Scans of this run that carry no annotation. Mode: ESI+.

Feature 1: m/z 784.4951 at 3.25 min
130.104 44
133.086 41
165.058 48
180.116 46
194.101 40
200.150 40
208.031 50
239.937 49
268.095 41
317.075 44
335.204 49
435.230 43
499.194 47
594.158 48
637.397 41
658.853 52
664.341 56
674.903 58
679.388 48
682.041 54
683.372 57
701.355 44
767.482 64
774.372 46
774.715 42
781.761 52
782.634 57
784.496 100

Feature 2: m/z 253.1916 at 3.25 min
99.051 27
111.086 15
112.963 25
119.085 23
138.089 34
141.122 17
149.100 35
161.999 20
163.037 23
175.146 100
179.063 18
181.138 25
190.118 23
192.172 31
193.079 32
193.137 25
195.095 21
207.007 25
211.117 22
233.081 22
235.082 21
235.178 26
236.102 25
237.232 21
251.128 16
251.158 25
251.216 27

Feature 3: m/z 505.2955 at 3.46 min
137.055 37
159.114 40
162.199 39
166.093 36
177.113 49
210.117 37
217.083 40
221.143 37
243.157 45
252.165 40
254.133 43
265.165 100
287.173 39
289.078 37
295.687 43
319.081 43
320.177 44
358.151 35
419.242 37
461.260 65
472.288 62
487.177 39
491.028 49
494.306 42
494.801 45
495.307 42
502.239 54
502.810 98

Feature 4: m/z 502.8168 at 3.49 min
133.085 38
135.001 29
166.093 33
177.112 40
208.063 38
226.071 30
232.132 33
243.151 30
244.944 33
252.161 31
254.143 40
272.202 35
297.164 29
298.176 33
310.094 33
351.941 37
352.666 42
371.316 29
397.252 33
435.114 31
459.230 38
480.113 29
483.564 29
492.232 43
494.304 97
500.260 30
501.269 41
502.810 100

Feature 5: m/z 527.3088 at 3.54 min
133.065 52
163.042 52
166.087 100
182.055 41
183.118 41
200.156 53
207.073 57
217.133 41
221.133 45
227.092 53
232.134 51
245.075 48
298.169 44
336.183 46
369.102 44
391.710 50
401.144 41
404.996 46
454.330 55
474.269 44
499.175 52
504.252 46
511.261 42
524.417 42
524.808 60
525.221 43
525.296 91
525.305 71

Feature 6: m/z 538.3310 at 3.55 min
114.974 26
123.043 32
133.085 52
146.087 27
177.112 87
180.082 30
193.093 28
199.123 25
221.138 57
243.152 100
265.163 82
287.179 61
309.182 40
321.164 26
331.195 43
343.090 37
353.200 40
419.253 26
459.280 30
461.283 26
471.292 34
494.309 25
495.175 30
505.299 27
510.510 27
517.164 26
534.795 25
535.817 42

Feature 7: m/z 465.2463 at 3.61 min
97.029 23
125.058 21
142.143 21
143.110 23
184.069 21
208.074 23
241.100 23
251.115 25
277.098 22
289.102 21
295.118 21
301.108 21
324.138 23
402.249 21
403.136 29
407.258 26
423.940 21
428.274 22
433.152 24
436.152 29
436.692 28
442.823 25
445.230 23
446.205 21
450.773 24
457.236 26
463.229 23
465.247 100

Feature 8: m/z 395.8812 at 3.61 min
102.063 39
124.076 42
133.067 31
133.109 35
137.094 33
149.815 33
155.099 44
167.117 32
209.109 30
213.052 30
221.137 68
227.065 30
233.045 47
233.154 33
254.285 33
273.183 39
304.106 39
334.128 30
354.188 36
358.150 46
388.888 51
389.224 33
393.186 33
393.222 100
393.275 33
393.859 40
394.213 55
395.877 40

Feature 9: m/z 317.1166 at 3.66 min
97.029 15
107.048 20
116.965 16
124.987 14
147.078 20
157.070 18
158.996 20
160.069 20
196.978 15
198.075 20
198.863 20
201.007 20
209.152 17
231.074 21
249.016 16
249.066 17
251.027 21
251.100 23
253.074 20
255.152 17
259.059 20
272.095 19
276.068 14
314.730 20
315.128 17
315.171 20
315.224 29
317.114 100

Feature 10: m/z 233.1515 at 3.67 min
75.093 28
101.976 46
145.069 33
153.127 43
164.991 42
170.094 39
173.063 39
187.997 48
190.063 34
192.107 31
203.064 20
213.102 16
222.105 34
231.127 71
231.171 37
233.151 100

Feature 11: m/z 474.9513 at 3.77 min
84.908 52
113.068 52
133.083 62
155.098 59
168.107 51
188.089 54
191.066 54
210.107 52
221.116 67
221.143 63
240.115 53
257.810 49
263.136 54
264.924 49
265.163 53
278.169 57
280.151 49
310.202 54
323.844 61
334.200 53
346.203 54
391.218 64
413.191 49
420.256 52
430.749 49
467.941 62
469.269 100
473.301 55

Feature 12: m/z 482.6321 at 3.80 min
133.031 69
133.086 58
146.099 61
155.094 94
177.109 100
178.116 56
188.114 74
219.025 82
221.137 56
232.132 71
243.156 63
252.167 59
265.167 62
276.148 57
280.165 65
287.174 71
295.690 66
301.844 56
316.848 63
334.273 62
385.148 69
439.116 67
461.822 60
461.937 62
462.288 63
476.021 73
476.934 72
480.273 100

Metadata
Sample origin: Homo sapiens
Instrument: maXis
Preparation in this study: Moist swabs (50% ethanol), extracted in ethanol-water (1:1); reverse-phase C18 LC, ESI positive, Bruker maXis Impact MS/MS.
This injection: method: electrospray ionization (positive), C18 reverse phase, maXis Impact; extract: ethanol-water (1:1); material: skin swab; clinical group: healthy
Study: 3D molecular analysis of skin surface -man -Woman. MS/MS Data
